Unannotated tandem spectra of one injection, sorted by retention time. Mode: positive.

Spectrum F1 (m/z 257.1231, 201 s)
233.0709 (100)
141.0927 (40)
207.0879 (32)
251.0792 (24)
189.0805 (16)
215.0627 (11)
197.0492 (9)
113.0985 (8)
234.0757 (7)
202.1103 (7)
171.0659 (7)
102.0946 (6)
142.0961 (6)
95.0880 (5)
145.0514 (5)
235.0725 (4)
216.0654 (3)
237.0578 (3)
153.0595 (3)
212.0999 (3)
187.0537 (2)
187.0765 (2)
121.1057 (2)
190.0820 (2)
206.9671 (2)
215.0306 (2)
143.1023 (2)
233.0131 (2)
198.1292 (2)
209.0806 (2)
123.0788 (2)
154.1313 (2)
252.0832 (2)

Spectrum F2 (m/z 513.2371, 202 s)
233.0680 (100)
251.0778 (34)
215.0638 (17)
207.0906 (17)
234.0764 (13)
355.1422 (12)
373.1513 (11)
197.0458 (8)
356.1450 (6)
340.1125 (6)
357.2017 (5)
310.1221 (5)
230.1037 (4)
187.0009 (4)
179.0532 (4)
233.9386 (4)
256.0558 (3)
165.0536 (3)
193.0667 (3)
214.7962 (3)
328.1144 (3)
252.0807 (3)
307.0306 (3)
373.1040 (3)
411.0887 (3)
205.1351 (3)
123.1098 (3)
265.0524 (3)
286.1324 (3)
366.1641 (3)
308.1169 (3)
330.1754 (3)
389.0403 (3)
203.0502 (3)
339.2212 (3)
216.0628 (3)

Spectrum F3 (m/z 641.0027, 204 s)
602.0248 (100)
603.0236 (24)
582.0278 (9)
293.1295 (9)
337.2032 (7)
518.0181 (7)
355.1716 (6)
539.9966 (5)
328.9831 (5)
233.0653 (5)
248.9702 (4)
285.9479 (4)
631.0215 (4)
323.1107 (4)
394.9457 (4)
346.0664 (4)
164.0530 (4)
403.1472 (4)
498.2610 (4)
158.8558 (4)
225.9917 (4)
435.0036 (4)
455.9960 (4)
416.9069 (3)
323.2090 (3)
373.1788 (3)
637.9813 (3)

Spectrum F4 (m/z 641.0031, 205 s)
602.0228 (100)
603.0173 (21)
641.0071 (14)
541.9965 (5)
540.0062 (5)
582.0225 (5)
455.9797 (4)
419.9142 (3)
352.1479 (3)
519.9958 (3)
622.0563 (3)
118.9794 (3)
228.9811 (3)
373.9908 (3)
338.0007 (3)
560.9699 (3)
236.0513 (3)
604.0294 (3)
581.1307 (3)
327.7596 (3)
257.0729 (3)
373.9633 (3)
247.1384 (3)
510.9481 (3)
622.0197 (3)

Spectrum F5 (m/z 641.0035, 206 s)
602.0203 (100)
641.0043 (13)
603.0173 (11)
582.0094 (11)
517.9946 (7)
539.9967 (6)
415.9685 (4)
186.9587 (4)
455.9900 (4)
637.9668 (3)
329.1872 (3)
455.9160 (3)
244.1267 (3)
167.9871 (3)
333.2320 (3)
203.1236 (3)
383.0337 (3)
249.0377 (2)
372.0334 (2)
353.0955 (2)
607.0672 (2)
142.0110 (2)
584.0854 (2)
617.9659 (2)
394.9589 (2)
538.0070 (2)

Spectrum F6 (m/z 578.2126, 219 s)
192.0622 (100)
193.0759 (34)
151.0628 (26)
328.1181 (24)
206.0810 (24)
150.0580 (20)
152.0634 (12)
385.1472 (12)
151.0434 (10)
329.1227 (10)
401.0879 (9)
194.0797 (9)
164.0673 (8)
460.1348 (8)
203.0644 (8)
317.9850 (8)
220.1037 (8)
327.1141 (7)
436.8935 (7)
452.4739 (6)
261.8883 (6)
505.1139 (6)
347.0040 (6)
198.9082 (6)
216.9476 (6)
298.2043 (6)
152.0457 (5)
172.0075 (5)
218.0766 (5)

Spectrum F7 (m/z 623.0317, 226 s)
540.0060 (100)
623.0320 (92)
477.9893 (38)
558.0165 (34)
475.9937 (23)
393.9700 (22)
455.9871 (20)
413.9771 (16)
415.9727 (15)
331.9535 (12)
541.0098 (11)
351.9596 (8)
457.9838 (7)
289.9415 (6)
269.9397 (5)
395.9664 (5)
333.9487 (4)
287.9478 (4)
559.0231 (4)
353.9549 (4)
373.9619 (4)
478.9862 (4)
125.9929 (4)
352.9461 (4)
274.9334 (4)
290.9266 (4)
329.9571 (4)
291.9388 (4)
411.9828 (4)
349.9631 (3)

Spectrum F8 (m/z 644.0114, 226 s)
602.0218 (100)
644.0138 (49)
603.0439 (18)
582.0138 (14)
617.9795 (10)
455.9945 (10)
517.9914 (9)
637.9868 (7)
562.0070 (7)
618.9795 (7)
496.9792 (6)
393.9751 (5)
601.9689 (5)
602.9151 (5)
215.0531 (5)
332.2159 (5)
520.0015 (5)
639.9636 (4)
582.0893 (4)
354.9450 (4)
160.0345 (4)
204.8849 (4)
493.9163 (4)
339.0892 (4)
601.9205 (4)
332.0370 (4)
501.9722 (4)
105.9830 (4)
288.9291 (4)
540.0149 (4)
604.0103 (4)
622.0273 (4)

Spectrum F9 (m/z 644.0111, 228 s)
602.0186 (100)
644.0112 (58)
622.0339 (15)
539.9990 (12)
582.0111 (12)
637.9730 (11)
603.0473 (11)
517.9976 (10)
562.0170 (9)
599.9688 (9)
168.0066 (9)
603.0231 (9)
604.0206 (8)
236.0232 (7)
393.9565 (7)
371.1570 (7)
571.4503 (6)
335.9769 (6)
584.0136 (6)
351.9505 (6)
167.9366 (6)
473.1648 (6)
354.0091 (6)
255.0567 (6)
434.9944 (6)
445.0046 (6)
491.9730 (6)
190.9727 (6)
619.9696 (5)
556.9682 (5)
343.2114 (5)
239.1201 (5)
233.0694 (5)
501.9854 (5)
529.9542 (5)
145.0113 (5)

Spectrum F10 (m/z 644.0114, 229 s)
602.0212 (100)
644.0128 (63)
603.0269 (19)
582.0131 (16)
617.9753 (9)
414.9460 (9)
597.9564 (8)
641.0004 (8)
542.0042 (7)
455.9876 (7)
517.9960 (7)
619.9630 (7)
188.0148 (6)
473.1364 (6)
149.9443 (5)
373.9900 (5)
562.0457 (5)
519.9880 (5)
578.9914 (5)
260.9294 (5)
516.1495 (5)
638.9760 (5)
561.9957 (5)
202.9576 (5)
417.4360 (5)
604.3098 (5)
356.1142 (5)
248.9830 (4)
337.0887 (4)

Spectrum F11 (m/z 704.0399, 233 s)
644.0129 (100)
602.0244 (11)
645.0391 (10)
582.0317 (9)
233.0580 (8)
154.9741 (8)
192.8932 (8)
215.0639 (8)
267.1563 (7)
518.0186 (7)
473.0235 (7)
561.9885 (6)
424.2875 (6)
199.0444 (6)
402.2796 (6)
319.9855 (6)
443.3088 (6)
160.0831 (6)
396.2668 (6)
218.0764 (6)
222.9379 (6)
236.1068 (6)
511.5884 (6)
220.0574 (6)
303.1971 (6)
683.9697 (6)
552.9127 (5)
569.2538 (5)

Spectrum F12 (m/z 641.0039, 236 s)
602.0238 (100)
641.0056 (25)
603.0240 (23)
539.9984 (9)
582.0310 (8)
520.0070 (5)
111.0457 (5)
622.0251 (5)
602.1688 (5)
295.1555 (4)
336.0600 (4)
518.0057 (4)
336.8262 (4)
222.0402 (4)
341.1992 (4)
497.9988 (4)
476.9412 (4)
286.1436 (4)
429.0455 (4)
256.0644 (4)
227.1317 (3)
375.0552 (3)
324.9290 (3)
372.2221 (3)
520.2459 (3)
600.8915 (3)
272.9272 (3)
393.9756 (3)
281.0031 (3)
290.9208 (3)
318.8308 (3)

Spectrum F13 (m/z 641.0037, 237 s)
602.0233 (100)
603.0328 (23)
641.0002 (23)
518.0018 (10)
582.0255 (9)
540.0248 (9)
387.2382 (6)
597.0284 (6)
543.0597 (6)
434.1396 (5)
173.1324 (5)
593.1730 (5)
209.1317 (5)
474.1901 (5)
619.9510 (5)
601.8220 (4)
523.2648 (4)
534.3218 (4)
599.9935 (4)
426.2255 (4)
310.9809 (4)
393.9366 (4)
563.0216 (4)

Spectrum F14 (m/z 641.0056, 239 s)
602.0236 (100)
603.0270 (14)
582.0164 (13)
637.9678 (9)
540.0108 (6)
638.0099 (5)
455.9846 (5)
562.0143 (4)
604.0278 (4)
225.9902 (4)
601.9475 (4)
224.9414 (3)
435.9852 (3)
450.1429 (3)
120.0675 (3)
373.9608 (3)
240.1468 (3)
397.1049 (3)
557.1340 (3)
271.0965 (3)
405.1279 (3)
587.1495 (3)
467.0121 (3)

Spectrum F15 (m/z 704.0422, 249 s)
644.0084 (100)
602.0133 (25)
645.0193 (17)
243.0661 (8)
622.0125 (7)
330.9900 (7)
264.9715 (6)
677.9954 (6)
582.0251 (6)
179.0342 (6)
644.9319 (6)
399.0154 (6)
172.0609 (6)
427.1762 (6)
561.1282 (5)
247.1374 (5)

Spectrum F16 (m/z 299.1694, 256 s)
261.0996 (100)
141.1280 (49)
243.0905 (16)
169.1215 (13)
279.1106 (12)
207.0902 (11)
262.1031 (11)
219.0894 (8)
225.0781 (7)
189.0817 (5)
142.1317 (5)
201.0800 (4)
280.1132 (2)
244.0954 (2)

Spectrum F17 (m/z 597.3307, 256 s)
261.1009 (100)
411.2043 (48)
243.0907 (16)
429.2154 (16)
262.1046 (11)
279.1105 (9)
412.2082 (8)
225.0814 (7)
430.2197 (4)

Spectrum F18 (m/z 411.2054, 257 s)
261.1008 (100)
262.1065 (20)
243.0907 (17)
207.0858 (13)
279.1189 (11)
202.1092 (10)
248.9783 (7)
219.0900 (6)
175.1124 (6)
225.0884 (6)
331.2111 (5)
184.9891 (5)
107.0883 (5)
279.0821 (5)
189.0786 (5)
165.0618 (4)
120.9625 (4)
201.0875 (4)
337.2025 (4)
238.1144 (4)
207.0573 (4)
199.1443 (4)
231.0726 (3)
187.1488 (3)

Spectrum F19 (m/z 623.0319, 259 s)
540.0063 (100)
623.0317 (96)
477.9895 (43)
558.0162 (33)
475.9923 (25)
393.9692 (22)
455.9859 (21)
415.9722 (16)
413.9772 (15)
331.9526 (12)
541.0081 (11)
351.9605 (9)
457.9818 (7)
289.9425 (7)
478.9882 (6)
559.0208 (5)
395.9644 (5)
287.9461 (5)
353.9552 (5)
291.9377 (4)
269.9352 (4)
373.9623 (4)
329.9597 (4)
290.9279 (4)
333.9497 (4)
125.9922 (4)

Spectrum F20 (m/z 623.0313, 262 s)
623.0316 (100)
540.0057 (96)
477.9892 (39)
558.0165 (34)
393.9698 (20)
475.9924 (20)
455.9864 (19)
541.0089 (13)
413.9758 (13)
415.9713 (12)
351.9586 (9)
331.9535 (8)
289.9435 (5)
457.9827 (5)
353.9543 (4)
478.9890 (4)
559.0180 (4)
287.9463 (4)
352.9440 (4)
373.9641 (4)

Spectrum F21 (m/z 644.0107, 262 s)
602.0269 (100)
644.0101 (90)
518.0090 (22)
603.0312 (16)
582.0239 (11)
562.0316 (11)
393.9724 (9)
540.0016 (8)
455.9941 (8)
519.0125 (8)
541.9905 (7)
173.0908 (7)
372.8094 (7)
540.0366 (6)
637.9598 (6)
187.0358 (6)
352.0288 (6)
245.9519 (6)
604.0497 (6)
554.9716 (6)
308.8201 (6)
370.8423 (6)
498.1966 (5)
520.0107 (5)
169.9586 (5)
493.8249 (5)
640.9963 (5)
254.9249 (5)
308.9106 (5)
217.1093 (5)
273.1054 (5)
224.0666 (5)
373.9498 (5)
385.1988 (5)
619.9429 (5)

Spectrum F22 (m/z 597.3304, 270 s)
261.1003 (100)
279.1108 (43)
411.2047 (43)
429.2148 (35)
243.0898 (12)
262.1043 (11)
412.2082 (9)
430.2192 (7)
225.0805 (6)
280.1158 (5)
235.1225 (4)
217.1105 (3)
284.1143 (2)
263.1057 (2)

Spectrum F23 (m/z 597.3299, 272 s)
261.1003 (100)
279.1125 (42)
411.2039 (23)
429.2166 (19)
262.1049 (12)
243.0911 (10)
235.1214 (7)
225.0779 (6)
430.2235 (6)
280.1155 (5)
412.2108 (5)
263.1008 (3)
244.0959 (3)
259.0853 (2)

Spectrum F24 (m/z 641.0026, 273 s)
602.0200 (100)
603.0346 (23)
540.0012 (19)
318.0456 (7)
301.0353 (6)
622.0347 (6)
292.9355 (6)
520.0083 (6)
311.9372 (6)
582.0096 (6)
307.9976 (6)
348.8942 (6)
365.2319 (6)
519.0625 (5)
638.2528 (5)
360.1437 (5)

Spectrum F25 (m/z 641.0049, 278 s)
602.0205 (100)
603.0205 (15)
518.0065 (12)
641.0119 (12)
540.0023 (9)
604.0375 (8)
582.0425 (6)
621.9894 (6)
562.0127 (6)
101.9884 (5)
140.9574 (5)
325.1143 (5)
140.0636 (5)
233.0726 (5)
521.0010 (4)

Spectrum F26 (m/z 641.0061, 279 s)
602.0179 (100)
641.0029 (22)
582.0146 (10)
540.0107 (9)
184.0705 (8)
583.0104 (8)
337.2003 (7)
540.9879 (7)
603.0325 (7)
381.9658 (6)
532.4642 (6)
435.9716 (6)
252.1674 (6)
393.9196 (6)
273.0188 (5)
455.0101 (5)
562.0153 (5)
169.1330 (5)
459.8605 (5)
517.9929 (5)
311.9456 (5)
329.8898 (5)
537.8844 (5)

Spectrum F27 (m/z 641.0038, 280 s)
602.0239 (100)
603.0235 (11)
582.0109 (9)
538.0313 (6)
540.0054 (4)
517.9993 (4)
458.9926 (3)
638.9982 (3)
495.9321 (3)
255.1018 (3)
155.0171 (3)
487.1480 (3)
496.9907 (3)
619.9425 (3)
375.0159 (3)
592.9888 (3)
135.0813 (3)
481.0157 (3)

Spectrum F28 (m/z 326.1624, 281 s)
326.1628 (100)
242.1054 (66)
243.0909 (37)
159.0333 (31)
252.0892 (26)
245.0820 (10)
158.0504 (10)
244.1087 (8)
225.0757 (7)
162.0100 (6)
256.0102 (6)
237.1153 (6)
172.9514 (5)
238.0609 (5)
161.0277 (5)
280.9897 (5)
224.0878 (5)
295.1316 (5)
157.0396 (4)
279.1037 (4)
254.0869 (4)
161.1297 (4)
242.0600 (4)
160.0026 (4)
271.1670 (4)
124.0567 (4)
213.1062 (4)

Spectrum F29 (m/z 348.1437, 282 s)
348.1469 (100)
289.9450 (6)
275.1162 (4)
205.0443 (4)
205.9696 (4)
145.0482 (4)
101.9500 (4)
140.1386 (4)
210.9199 (4)
297.9886 (4)
333.1414 (4)
200.0407 (3)

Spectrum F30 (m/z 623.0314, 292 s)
540.0062 (100)
623.0315 (88)
477.9883 (40)
558.0153 (33)
393.9697 (27)
475.9933 (25)
455.9870 (20)
413.9761 (15)
415.9714 (14)
331.9530 (14)
541.0074 (11)
351.9604 (8)
289.9425 (8)
457.9836 (7)
352.9446 (5)
269.9371 (5)
373.9625 (5)
478.9861 (5)
287.9471 (4)
395.9658 (4)
353.9574 (4)
311.9471 (4)
291.9384 (4)
290.9277 (4)
391.9735 (4)
329.9576 (3)

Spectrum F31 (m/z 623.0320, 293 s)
540.0060 (100)
623.0313 (96)
477.9885 (38)
558.0176 (35)
475.9930 (26)
393.9697 (25)
455.9878 (22)
415.9709 (16)
413.9762 (15)
541.0067 (11)
331.9535 (11)
351.9609 (9)
457.9831 (7)
395.9657 (6)
353.9551 (6)
333.9492 (6)
289.9425 (5)
269.9371 (5)
290.9283 (5)
291.9380 (4)
125.9926 (4)
559.0178 (4)
352.9473 (4)
287.9472 (4)
329.9565 (4)
391.9751 (4)
373.9623 (4)

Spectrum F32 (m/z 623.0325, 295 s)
540.0063 (100)
623.0325 (96)
477.9888 (41)
558.0159 (35)
475.9936 (23)
393.9710 (23)
455.9869 (21)
415.9720 (16)
413.9760 (14)
331.9530 (13)
541.0076 (13)
351.9612 (9)
289.9438 (8)
457.9833 (7)
269.9368 (6)
478.9906 (5)
287.9492 (5)
333.9476 (5)
290.9250 (5)
291.9389 (4)
125.9915 (4)
353.9540 (4)
373.9655 (4)
395.9670 (4)
349.9631 (4)
329.9590 (3)
311.9464 (3)

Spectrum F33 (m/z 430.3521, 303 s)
430.3522 (100)
353.2662 (35)
144.1022 (22)
251.2365 (16)
111.1183 (7)
233.2306 (5)
354.2740 (5)
181.1580 (5)
195.1717 (5)
167.1478 (5)
269.1748 (4)
171.0662 (4)
137.1351 (4)
149.1340 (4)
139.1474 (4)
241.1441 (4)
163.1532 (4)
135.1191 (4)
177.1676 (3)
145.1052 (3)
111.0791 (3)
97.1024 (3)
233.0819 (3)
311.2231 (3)
252.2342 (3)
125.0958 (3)
375.1186 (3)
125.1362 (2)
220.0473 (2)
199.1794 (2)
219.0880 (2)
140.1161 (2)
112.0860 (2)
317.9898 (2)
98.1050 (2)
267.0861 (2)

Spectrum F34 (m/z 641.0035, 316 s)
602.0248 (100)
603.0230 (19)
391.2235 (10)
637.9842 (9)
243.0561 (9)
574.5176 (9)
217.2110 (9)
477.9824 (8)
247.0939 (8)
639.2547 (8)
305.3366 (7)
480.9974 (7)
164.9270 (7)
248.8607 (7)
301.8596 (7)
338.1992 (7)
331.9500 (6)

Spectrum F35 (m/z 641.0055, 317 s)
602.0277 (100)
603.0276 (63)
135.0870 (15)
409.0413 (12)
604.0004 (12)
477.8760 (12)
281.0323 (11)
360.2669 (11)
630.9948 (11)
374.2415 (11)
395.0147 (10)
518.0035 (10)
211.0746 (10)
393.9607 (9)
486.7663 (9)
157.0367 (9)
437.1657 (9)
447.0609 (9)
429.5133 (9)
619.9939 (9)

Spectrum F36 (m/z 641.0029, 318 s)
602.0184 (100)
582.0089 (14)
604.0246 (13)
603.0281 (12)
283.0263 (12)
399.0125 (10)
203.0663 (10)
640.9948 (9)
518.0073 (9)
540.0104 (9)
457.9855 (8)
326.2201 (8)
428.9605 (8)
504.0014 (8)
409.0273 (8)
159.0662 (7)
360.2588 (7)
562.9623 (7)
340.9394 (7)
205.0847 (7)
363.2006 (7)
333.9365 (6)

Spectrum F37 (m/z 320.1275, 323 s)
149.0605 (100)
259.0492 (56)
121.0298 (55)
315.1099 (32)
287.0785 (17)
150.0630 (12)
167.0709 (11)
269.0606 (8)
288.0871 (7)
223.0300 (7)
261.0950 (5)
318.2783 (4)
297.1060 (4)
241.0410 (4)
277.0617 (4)
316.1125 (4)
227.0569 (3)
195.1030 (3)
169.0450 (3)
279.0888 (3)
269.0304 (3)
202.1066 (3)
262.0391 (3)
195.9636 (3)
202.1357 (2)
103.0067 (2)
149.0204 (2)
263.0533 (2)
185.0502 (2)
203.1022 (2)
209.0568 (2)
215.0558 (2)
245.0279 (2)
178.1328 (2)
163.1558 (2)
229.0387 (2)

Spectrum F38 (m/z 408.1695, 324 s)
149.0602 (100)
315.1090 (44)
259.0484 (40)
121.0292 (28)
217.0836 (13)
287.0799 (12)
167.0717 (10)
297.1013 (9)
316.1154 (8)
150.0633 (7)
195.1026 (6)
241.0375 (6)
122.0313 (5)
269.0727 (4)
260.0529 (4)
168.0756 (4)
227.0632 (4)
235.0981 (3)
313.1341 (3)
313.0959 (3)
279.0916 (3)
139.0252 (2)
333.1217 (2)
223.0299 (2)
277.0609 (2)

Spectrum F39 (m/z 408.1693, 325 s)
149.0604 (100)
259.0498 (73)
315.1112 (57)
217.0831 (31)
287.0791 (28)
121.0296 (18)
316.1134 (11)
235.0930 (11)
195.1014 (11)
260.0517 (9)
167.0758 (8)
241.0371 (6)
139.0268 (5)
223.0297 (5)
262.1949 (5)
279.0825 (5)
271.0883 (4)
313.1022 (4)
329.1375 (4)
251.0564 (4)
135.1229 (4)
202.1105 (4)
141.0386 (4)
186.1017 (4)
333.1219 (4)
172.9464 (4)
289.0669 (4)
185.0162 (4)
227.0505 (4)
297.0990 (4)
103.0050 (4)
248.9400 (4)
285.0962 (4)
267.0858 (4)
273.1210 (4)
215.0379 (4)

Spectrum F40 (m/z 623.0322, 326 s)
540.0065 (100)
623.0314 (87)
477.9886 (41)
558.0163 (35)
393.9700 (27)
475.9927 (25)
455.9869 (22)
413.9762 (16)
415.9705 (15)
331.9536 (12)
351.9601 (10)
541.0079 (10)
289.9436 (8)
457.9822 (6)
290.9289 (6)
329.9580 (6)
353.9563 (6)
478.9895 (5)
373.9617 (5)
291.9403 (5)
269.9368 (5)
395.9669 (5)
287.9495 (4)
333.9484 (4)
559.0182 (4)
311.9479 (4)
309.9500 (4)
349.9666 (4)

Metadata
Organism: Trachymyrmex septentrionalis
MS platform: maXis
This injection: extract: dichloromethane-methanol 2:1; material: ants; method: C18 reverse phase, ESI positive, maXis Q-TOF
Dataset: 3D Trachymyrmex septentrionalis fungus garden colonized with JKS1884 - deconstruction
Repository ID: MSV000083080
